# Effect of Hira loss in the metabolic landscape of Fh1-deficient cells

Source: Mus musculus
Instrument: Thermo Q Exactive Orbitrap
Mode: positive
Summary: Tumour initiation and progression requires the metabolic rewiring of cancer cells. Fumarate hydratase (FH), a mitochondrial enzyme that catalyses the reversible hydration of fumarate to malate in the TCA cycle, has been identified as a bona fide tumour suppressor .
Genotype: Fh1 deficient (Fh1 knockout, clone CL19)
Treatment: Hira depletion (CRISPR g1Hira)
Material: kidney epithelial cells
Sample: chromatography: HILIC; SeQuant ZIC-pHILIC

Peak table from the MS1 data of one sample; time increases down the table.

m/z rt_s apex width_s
112.050 308 5.5e5 15
136.062 308 3.5e5 55
127.086 308 2.9e5 96
205.118 308 2.9e5 15
271.165 308 2.4e5 50
146.027 308 2.3e5 19
126.055 310 5.2e5 163
129.066 310 5.2e5 181
136.087 310 2.8e5 55
315.158 311 2.0e6 51
358.049 311 2.3e5 18
199.180 311 2.1e5 21
252.997 312 8.3e5 184
414.259 312 4.5e5 56
486.280 312 3.7e5 53
685.202 312 2.7e5 72
385.196 312 2.2e5 34
476.225 313 2.5e5 18
308.196 313 2.2e5 27
148.097 314 1.9e6 22
117.066 314 2.1e5 20
105.074 315 4.0e5 65
74.097 317 1.3e6 64
156.138 317 3.5e5 69
182.048 317 3.5e5 20
89.071 317 3.1e5 61
359.184 317 2.4e5 20
204.087 319 3.1e5 49
212.072 321 2.1e5 22
118.081 322 3.5e5 5
166.107 324 1.4e6 15
432.280 324 2.1e5 35
98.984 325 4.6e5 61
180.159 325 2.6e5 6
297.159 326 5.2e5 58
578.273 326 2.3e5 34
212.084 327 1.9e6 124
329.173 327 1.4e6 24
116.071 327 1.0e6 8
118.082 327 8.6e5 6
130.159 327 8.0e5 19
203.139 327 6.2e5 19
212.115 327 3.1e5 18
144.102 327 2.9e5 14
447.160 327 2.7e5 20
227.114 327 2.4e5 20
118.080 327 2.4e5 5
308.091 327 2.2e5 11
461.138 327 2.2e5 19
166.072 328 1.0e6 15
444.086 328 8.2e5 27
446.083 328 8.1e5 23
196.080 328 4.2e5 47
611.184 328 4.2e5 134
80.049 328 2.9e5 12
318.154 328 2.7e5 13
344.170 328 2.1e5 6
318.170 328 2.1e5 12
352.142 328 2.0e5 12
370.186 328 2.0e5 6
280.121 329 5.0e5 30
184.073 329 2.4e5 24
436.199 329 1.9e5 13
118.092 331 4.6e5 21
221.138 331 3.7e5 39
430.254 331 3.2e5 17
294.133 331 3.0e5 18
732.551 331 2.9e5 19
261.144 331 2.3e5 36
240.170 331 2.1e5 16
357.201 332 6.3e5 26
394.188 332 5.4e5 29
336.147 332 4.8e5 27
212.117 332 2.8e5 74
419.184 332 2.7e5 23
381.177 332 1.9e5 15
130.086 333 1.5e6 21
505.221 333 6.7e5 21
96.081 333 6.0e5 17
421.199 333 4.5e5 19
388.196 333 4.2e5 33
758.568 333 2.1e5 12
502.301 333 1.9e5 6
356.217 334 9.9e5 21
193.095 334 2.2e5 14
168.166 334 2.1e5 13
210.113 334 2.0e5 28
324.144 334 2.0e5 10
224.092 334 1.9e5 12
506.205 335 6.4e5 24
193.133 335 5.3e5 49
262.143 335 4.0e5 47
410.183 335 3.3e5 19
246.133 335 3.1e5 75
388.254 335 2.3e5 13
438.178 336 5.8e5 23
126.131 336 5.3e5 15
244.133 336 2.8e5 21
125.130 338 2.1e6 19
270.148 338 7.3e5 24
119.083 338 6.6e5 20
228.123 339 1.1e6 28
422.184 339 8.8e5 26
118.090 339 8.0e5 19
212.081 339 6.9e5 29
79.125 339 3.8e5 21
420.168 339 2.3e5 14
120.093 339 2.3e5 14
396.168 340 7.6e5 26
135.101 340 2.8e5 80
438.304 340 2.2e5 8
251.175 340 2.2e5 27
149.117 340 2.0e5 6
124.076 340 1.9e5 15
167.163 341 1.6e6 17
127.133 341 3.4e5 15
615.260 341 2.0e5 17
760.582 341 2.0e5 8
508.346 342 1.5e6 21
364.267 342 4.6e5 16
452.136 342 3.7e5 19
212.072 342 2.4e5 23
212.115 342 2.1e5 10
179.128 342 2.0e5 7
243.133 342 2.0e5 21
365.252 343 3.1e5 15
454.134 345 3.1e5 19
370.185 345 2.7e5 8
127.050 345 2.3e5 23
145.097 345 2.0e5 7
147.076 346 2.0e6 16
244.094 346 1.8e6 26
174.095 346 2.2e5 15
205.037 346 2.0e5 27
79.021 347 2.3e6 15
88.076 347 1.6e6 19
337.224 347 7.3e5 22
288.203 347 3.3e5 49
228.195 347 2.7e5 14
120.081 347 2.5e5 9
212.128 347 2.4e5 6
407.205 347 2.0e5 20
250.988 348 2.0e5 13
170.117 348 2.0e5 15
358.163 348 2.0e5 11
208.127 349 2.0e5 6
240.109 349 1.9e5 12
486.280 350 2.7e5 11
374.062 350 2.0e5 12
384.179 352 5.7e5 29
239.148 352 2.8e5 9
174.112 352 2.2e5 14
173.092 353 2.4e6 29
88.076 353 1.7e6 11
109.076 353 2.9e5 22
185.128 353 2.7e5 54
300.201 353 2.4e5 19
114.055 353 1.9e5 13
113.071 354 6.9e5 162
97.040 354 4.1e5 164
99.055 354 3.0e5 30
94.065 354 2.0e5 12
282.119 355 1.4e6 18
275.258 355 2.2e5 32
116.066 356 1.2e6 8
198.185 356 2.4e5 7
205.108 356 2.1e5 13
116.066 360 1.7e6 15
190.097 360 3.4e5 77
231.133 361 6.0e5 55
116.085 361 2.7e5 9
203.139 361 2.3e5 11
156.102 362 1.2e6 20
160.097 362 1.0e6 164
329.154 362 6.6e5 28
224.185 362 3.0e5 13
102.128 363 1.0e6 88
136.087 363 3.8e5 25
126.102 363 3.4e5 22
89.071 363 2.8e5 55
219.019 363 2.7e5 9
205.108 363 2.3e5 18
444.068 364 1.0e6 22
125.090 364 5.7e5 155
113.107 364 2.7e5 9
386.180 364 2.2e5 13
157.097 366 2.3e6 22
116.067 366 1.6e6 14
442.071 366 1.2e6 20
498.280 366 1.0e6 23
98.984 366 4.7e5 6
355.186 366 4.6e5 21
218.113 366 2.2e5 25
759.220 366 2.0e5 30
118.122 367 7.1e5 14
309.147 367 5.9e5 23
537.165 367 4.4e5 127
117.077 367 3.5e5 19
116.061 367 2.5e5 12
116.084 367 2.4e5 9
